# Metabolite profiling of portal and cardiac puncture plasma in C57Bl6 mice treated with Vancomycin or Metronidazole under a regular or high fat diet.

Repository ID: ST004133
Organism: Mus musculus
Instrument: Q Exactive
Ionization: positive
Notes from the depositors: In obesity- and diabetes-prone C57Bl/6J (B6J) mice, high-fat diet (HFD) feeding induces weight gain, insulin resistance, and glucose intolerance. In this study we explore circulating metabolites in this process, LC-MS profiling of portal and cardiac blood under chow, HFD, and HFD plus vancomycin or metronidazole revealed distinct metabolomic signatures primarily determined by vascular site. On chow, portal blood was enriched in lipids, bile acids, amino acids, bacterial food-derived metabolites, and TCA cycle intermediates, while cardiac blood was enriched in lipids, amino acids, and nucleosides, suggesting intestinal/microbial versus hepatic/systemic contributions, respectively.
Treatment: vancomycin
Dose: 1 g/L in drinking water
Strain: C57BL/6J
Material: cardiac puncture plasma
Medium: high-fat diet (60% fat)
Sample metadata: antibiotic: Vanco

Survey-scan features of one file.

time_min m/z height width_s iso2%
1.79 436.251 2.8e6 3 -
1.79 401.214 2.0e6 4 -
1.79 269.126 1.7e6 5 -
1.79 406.313 1.4e6 4 -
1.79 419.225 7.3e5 3 -
1.79 320.240 7.1e5 3 -
1.79 232.153 5.8e5 5 -
1.79 376.193 5.5e5 2 -
1.79 520.505 4.6e5 2 -
1.79 359.239 4.5e5 4 -
1.79 301.162 4.2e5 10 -
1.79 258.169 4.0e5 5 -
1.79 540.532 3.4e5 3 -
1.79 216.130 3.0e5 2 -
1.79 290.157 1.8e5 2 -
1.80 260.192 1.3e6 4 -
1.80 441.206 5.9e5 3 -
1.80 97.101 5.2e5 3 -
1.80 111.020 4.1e5 4 -
1.80 336.199 3.2e5 3 -
1.80 491.282 2.9e5 3 -
1.80 293.172 2.8e5 6 -
1.80 389.167 2.7e5 4 -
1.80 641.255 7.9e5 10 -
1.80 508.308 4.1e5 4 -
1.80 146.059 3.8e5 2 -
1.80 313.139 3.1e5 3 -
1.80 370.105 2.7e5 3 -
1.80 388.202 2.7e5 3 -
1.80 289.271 2.6e5 4 -
1.81 254.137 8.8e5 3 -
1.81 281.172 7.9e5 5 -
1.81 237.110 7.4e5 5 -
1.81 109.101 6.2e5 7 -
1.81 270.130 4.2e5 5 -
1.81 405.208 3.8e5 4 -
1.81 107.085 3.7e5 5 -
1.81 133.064 3.7e5 5 -
1.81 357.141 3.4e5 2 -
1.81 355.146 3.4e5 2 -
1.81 249.147 3.2e5 2 -
1.81 263.126 2.6e5 2 -
1.81 284.183 2.1e5 4 -
1.81 408.256 2.1e5 2 -
1.81 258.132 1.9e5 4 -
1.81 186.980 1.9e5 2 -
1.81 279.121 1.7e5 3 -
1.81 223.131 2.3e6 5 -
1.81 422.235 1.3e6 4 -
1.81 278.194 9.6e5 3 -
1.81 285.092 8.8e5 3 -
1.81 375.152 6.7e5 3 -
1.81 260.184 5.4e5 4 -
1.81 163.074 3.8e5 4 -
1.81 322.183 3.5e5 3 -
1.81 381.214 3.4e5 3 -
1.81 262.199 2.8e5 2 -
1.81 302.194 2.7e5 7 -
1.81 83.616 2.1e5 1 -
1.82 135.080 2.9e6 4 -
1.82 437.190 1.8e6 3 -
1.82 397.198 9.0e5 3 -
1.82 157.085 8.7e5 3 -
1.82 225.147 8.7e5 5 -
1.82 369.222 7.2e5 3 -
1.82 283.150 6.8e5 4 -
1.82 275.256 4.4e5 2 -
1.82 427.191 4.0e5 3 -
1.82 175.095 3.5e5 3 -
1.82 492.209 3.0e5 2 -
1.82 149.022 2.1e5 2 -
1.82 240.121 2.0e5 4 -
1.82 160.046 2.0e5 1 -
1.82 103.800 2.0e5 2 -
1.82 460.266 2.5e6 4 -
1.82 227.163 7.9e5 4 -
1.82 462.275 5.9e5 3 -
1.82 254.210 2.9e5 3 -
1.82 448.251 2.6e5 2 -
1.82 237.183 2.5e5 5 -
1.82 421.229 2.1e5 3 -
1.82 168.122 1.8e5 2 -
1.83 244.189 2.9e6 3 -
1.83 245.173 1.2e6 4 -
1.83 295.115 7.0e5 4 -
1.83 453.164 5.8e5 3 -
1.83 423.238 3.2e5 3 -
1.83 233.130 2.6e5 2 -
1.83 173.131 2.6e5 3 -
1.83 299.136 2.4e5 7 -
1.83 73.544 2.2e5 2 -
1.83 198.184 1.0e6 6 -
1.83 209.152 8.0e5 3 -
1.83 208.168 7.3e5 3 -
1.83 270.168 5.0e5 7 -
1.83 193.121 4.7e5 5 -
1.83 90.014 2.5e5 1 -
1.84 131.533 4.6e5 5 -
1.84 404.216 3.9e5 2 -
1.84 285.121 1.9e5 4 -
1.84 387.189 2.8e6 3 -
1.84 264.179 2.0e6 3 -
1.84 408.220 8.2e5 3 -
1.84 211.132 7.5e5 7 -
1.84 209.176 4.0e5 2 -
1.84 564.370 3.5e5 3 -
1.84 463.250 2.0e5 1 -
1.84 331.236 2.0e5 2 -
1.84 413.175 1.9e5 2 -
1.84 378.282 3.0e6 4 -
1.84 269.134 2.3e6 3 -
1.84 286.163 1.2e6 4 -
1.84 267.157 9.3e5 6 -
1.84 331.209 7.4e5 3 -
1.84 373.183 7.2e5 4 -
1.84 78.802 5.6e5 3 -
1.84 371.180 3.8e5 3 -
1.84 211.168 3.3e5 4 -
1.84 191.142 3.1e5 3 -
1.84 515.318 2.9e5 2 -
1.84 218.116 2.6e5 4 -
1.84 123.116 1.9e5 2 -
1.84 192.150 1.8e5 1 -
1.85 231.157 1.8e6 3 -
1.85 611.245 9.9e5 6 -
1.85 295.149 9.5e5 3 -
1.85 529.334 7.4e5 3 -
1.85 288.179 7.1e5 5 -
1.85 248.184 4.8e5 4 -
1.85 480.277 4.7e5 3 -
1.85 265.142 4.6e5 2 -
1.85 314.202 4.5e5 2 -
1.85 547.344 3.4e5 4 -
1.85 282.168 2.9e5 2 -
1.85 143.069 2.7e5 2 -
1.85 556.526 2.3e5 2 -
1.85 391.193 2.3e5 2 -
1.85 199.187 1.9e5 2 -
1.85 394.204 4.7e5 3 -
1.85 420.219 3.0e5 5 -
1.85 311.219 2.8e5 5 -
1.85 105.069 2.2e5 1 -
1.85 416.234 2.2e5 3 -
1.85 380.225 2.0e5 2 -
1.85 314.193 1.7e5 3 -
1.86 209.116 9.7e5 8 -
1.86 359.167 4.4e5 3 -
1.86 494.189 3.5e5 2 -
1.86 391.281 3.3e5 2 -
1.86 273.152 3.0e5 2 -
1.86 270.138 2.8e5 3 -
1.86 403.193 2.0e5 5 -
1.86 411.234 1.9e5 3 -
1.86 478.194 2.0e6 3 -
1.86 242.137 1.2e6 5 -
1.86 542.246 3.1e5 3 -
1.86 345.151 2.6e5 3 -
1.86 392.370 2.4e5 2 -
1.86 133.100 2.4e5 3 -
1.86 494.293 1.9e5 4 -
1.86 240.085 1.7e5 2 -
1.87 341.191 1.9e6 3 -
1.87 188.127 1.1e6 3 -
1.87 364.266 9.1e5 3 -
1.87 197.116 7.8e5 5 -
1.87 361.219 4.1e5 3 -
1.87 157.121 3.6e5 5 -
1.87 139.111 3.4e5 6 -
1.87 480.210 2.8e5 1 -
1.87 147.064 2.7e5 3 -
1.87 151.111 2.4e5 5 -
1.87 283.173 2.0e5 6 -
1.87 254.145 1.8e5 6 -
1.87 348.199 1.8e5 3 -
1.87 233.137 2.4e6 2 20
1.87 299.183 1.3e6 8 -
1.87 315.178 9.1e5 5 -
1.87 256.153 6.4e5 8 -
1.87 378.355 5.9e5 2 -
1.87 255.120 4.6e5 4 -
1.87 228.122 4.4e5 4 -
1.87 144.981 4.1e5 3 -
1.87 519.313 4.1e5 2 -
1.87 179.106 4.1e5 4 -
1.87 129.054 3.7e5 3 -
1.87 429.282 3.3e5 2 -
1.87 111.043 2.9e5 2 -
1.87 602.203 2.3e5 3 -
1.87 391.266 2.2e5 3 -
1.87 452.246 2.1e5 2 -
1.87 657.250 1.8e5 4 -
1.88 279.017 2.1e6 4 -
1.88 192.137 7.4e5 3 -
1.88 137.095 7.2e5 11 -
1.88 442.202 6.1e5 2 -
1.88 205.121 5.8e5 3 -
1.88 282.028 4.4e5 4 -
1.88 237.991 4.3e5 2 -
1.88 181.085 4.2e5 2 -
1.88 214.106 4.0e5 5 -
1.88 536.340 4.0e5 3 -
1.88 250.164 3.7e5 2 -
1.88 219.100 2.4e5 3 -
1.88 75.176 2.4e5 2 -
1.88 272.147 2.2e5 3 -
1.88 640.180 2.0e5 4 -
1.88 265.998 1.9e5 3 -
1.88 447.292 1.8e5 2 -
1.88 140.106 1.7e5 2 -
1.88 374.140 2.3e6 2 -
1.88 364.339 1.7e6 2 -
1.88 155.106 1.1e6 13 -
1.88 304.209 1.0e6 3 -
1.88 501.302 9.3e5 3 -
1.88 199.132 8.8e5 5 -
1.88 244.153 8.7e5 4 -
1.88 310.059 6.5e5 3 -
1.88 347.313 5.7e5 3 -
1.88 191.163 4.8e5 2 -
1.88 354.333 4.5e5 2 -
1.88 127.075 4.1e5 6 -
1.88 115.038 3.4e5 1 -
1.88 333.188 3.3e5 3 -
1.88 356.130 3.2e5 2 -
1.88 380.188 3.1e5 2 -
1.88 223.975 2.7e5 2 -
1.88 309.166 2.6e5 2 -
1.88 415.266 2.5e5 3 -
1.88 600.206 2.3e5 2 -
1.88 325.115 9.6e5 5 -
1.88 183.101 8.6e5 9 -
1.88 190.106 8.5e5 3 -
1.88 251.162 3.8e5 4 -
1.88 152.070 3.5e5 2 -
1.88 207.100 3.1e5 6 -
1.88 347.203 3.0e5 2 -
1.88 323.083 2.6e5 2 -
1.88 541.295 2.6e5 2 -
1.88 272.220 2.1e5 1 -
1.88 197.080 2.0e5 3 -
1.88 343.126 2.0e5 3 -
1.89 285.167 2.0e6 5 -
1.89 113.059 1.4e6 4 -
1.89 256.116 1.3e6 3 -
1.89 253.142 1.1e6 9 -
1.89 239.126 9.9e5 9 -
1.89 459.256 6.0e5 4 -
1.89 295.012 5.0e5 2 -
1.89 71.794 4.8e5 2 -
1.89 376.209 4.6e5 3 -
1.89 431.225 4.2e5 3 -
1.89 333.297 4.1e5 3 -
1.89 220.059 3.5e5 2 -
1.89 362.176 3.2e5 2 -
1.89 331.172 2.6e5 2 -
1.89 93.069 2.5e5 2 -
1.89 492.209 2.5e5 3 -
1.89 482.194 2.3e5 3 -
1.89 343.149 2.3e5 2 -
1.89 159.064 3.2e6 4 -
1.89 141.054 1.4e6 5 -
1.89 225.111 1.4e6 4 -
1.89 350.323 9.8e5 3 77
1.89 249.204 9.4e5 2 -
1.89 224.090 7.2e5 3 -
1.89 261.204 6.0e5 3 -
1.89 440.309 5.8e5 2 -
1.89 267.118 5.1e5 3 -
1.89 487.287 4.5e5 3 -
1.89 211.095 4.1e5 4 -
1.89 274.163 3.8e5 6 -
1.89 71.085 3.3e5 2 -
1.89 121.064 3.2e5 3 -
1.89 483.292 3.2e5 3 -
1.89 226.106 2.9e5 5 -
1.89 502.306 2.4e5 3 -
1.89 366.209 2.2e5 2 -
1.89 431.203 2.1e5 3 -
1.89 89.059 2.0e5 3 -
1.89 527.279 2.0e5 1 -
1.89 228.231 2.0e5 2 -
1.90 158.153 1.9e6 2 -
1.90 319.282 1.6e6 2 -
1.90 358.145 9.5e5 3 -
1.90 118.085 2.9e5 2 -
1.90 469.276 2.2e5 2 -
1.90 336.308 3.0e6 2 -
1.90 361.173 1.2e6 5 -
1.90 100.075 8.4e5 2 -
1.90 243.194 7.3e5 5 -
1.90 258.205 4.7e5 4 -
1.90 359.158 3.3e5 2 -
1.90 297.204 3.3e5 3 -
1.90 180.068 2.5e5 2 -
1.90 457.180 2.4e5 1 -
1.90 538.215 1.8e5 2 -
1.90 154.093 1.8e5 5 -
1.91 232.153 2.0e6 2 -
1.91 318.225 1.8e6 2 -
1.91 209.077 1.7e6 2 -
1.91 149.059 5.4e5 4 -
1.91 393.163 4.9e5 1 -
1.91 473.271 4.7e5 3 -
1.91 260.148 4.7e5 3 -
1.91 79.054 4.1e5 2 -
1.91 647.153 4.1e5 6 -
1.91 427.229 3.8e5 2 -
1.91 387.199 3.8e5 3 -
1.91 286.171 3.4e5 4 -
1.91 373.219 3.2e5 5 -
1.91 448.230 2.9e5 3 -
1.91 403.147 2.5e5 1 -
1.91 455.260 2.5e5 1 -
1.91 256.261 2.4e5 2 -
1.91 344.277 2.3e5 1 -
1.91 130.060 2.3e5 4 -
1.91 229.106 1.8e5 2 -
1.91 399.198 1.8e5 4 -
1.91 414.171 1.9e6 2 -
1.91 95.085 1.7e6 2 -
1.91 313.160 1.2e6 2 -
1.91 237.147 1.0e6 2 -
1.91 105.069 1.0e6 2 -
1.91 81.069 8.8e5 2 -
1.91 125.059 7.8e5 2 -
1.91 308.277 6.3e5 2 -
1.91 133.064 6.0e5 2 -
1.91 445.240 5.3e5 6 -
1.91 631.271 5.1e5 2 -
1.91 359.204 5.1e5 2 -
1.91 401.250 5.0e5 3 -
1.91 413.214 4.8e5 3 -
1.91 165.090 4.2e5 7 -
1.91 346.165 4.1e5 2 -
1.91 170.116 3.9e5 3 -
1.91 127.111 3.5e5 3 -
1.91 371.121 2.6e5 2 -
1.91 494.226 2.5e5 3 -
1.91 200.091 2.3e5 2 -
1.91 385.182 2.3e5 5 -
1.91 247.131 2.0e5 4 -
1.91 405.246 1.8e5 2 -
1.92 255.111 2.8e6 2 -
1.92 432.182 1.6e6 2 -
1.92 257.137 9.5e5 5 -
1.92 166.085 7.3e5 2 -
1.92 118.064 7.2e5 11 -
1.92 185.116 5.7e5 4 -
1.92 191.106 5.7e5 3 -
1.92 336.323 4.7e5 2 -
1.92 233.173 4.7e5 2 -
1.92 441.245 4.1e5 4 -
1.92 422.381 4.1e5 2 -
1.92 387.235 3.9e5 4 -
1.92 251.126 3.8e5 12 -
1.92 345.188 3.1e5 2 -
1.92 109.064 2.7e5 3 -
1.92 414.318 2.5e5 2 -
1.92 283.188 1.1e6 2 -
1.92 248.147 1.1e6 2 -
1.92 394.350 8.4e5 2 -
1.92 177.090 7.5e5 5 -
1.92 731.521 4.8e5 1 -
1.92 303.178 4.4e5 5 -
1.92 215.163 4.3e5 3 -
1.92 261.157 4.2e5 2 -
1.92 331.209 4.0e5 3 -
1.92 97.064 3.7e5 3 -
1.92 210.111 3.7e5 2 -
1.92 510.202 2.9e5 3 -
1.92 330.261 2.4e5 2 -
1.92 613.260 2.4e5 3 -
1.92 178.085 1.8e5 3 -
1.92 277.162 3.0e6 2 -
1.92 271.152 2.9e6 7 20
1.92 173.080 2.6e6 3 -
1.92 155.069 1.7e6 3 -
1.92 289.162 1.5e6 2 -
1.92 294.189 1.4e6 2 -
1.92 269.173 1.3e6 8 -
1.92 137.059 1.3e6 2 -
1.92 408.365 1.2e6 2 -
1.92 559.170 1.0e6 2 -
1.92 247.189 6.0e5 2 -
1.92 219.121 4.9e5 4 -
1.92 352.303 4.4e5 2 -
1.92 472.225 3.6e5 2 -
1.92 673.280 3.5e5 4 -
1.92 386.140 3.3e5 3 -
1.92 391.338 2.6e5 2 -
1.92 344.130 2.5e5 2 -
1.92 229.178 2.5e5 2 -
1.92 200.200 2.3e5 3 -
1.92 360.161 2.2e5 1 -
1.92 160.044 1.9e5 11 -
1.93 380.334 1.7e6 2 -
1.93 668.453 1.7e6 2 -
1.93 153.090 1.4e6 9 -
1.93 243.121 1.3e6 5 -
1.93 263.147 1.2e6 3 -
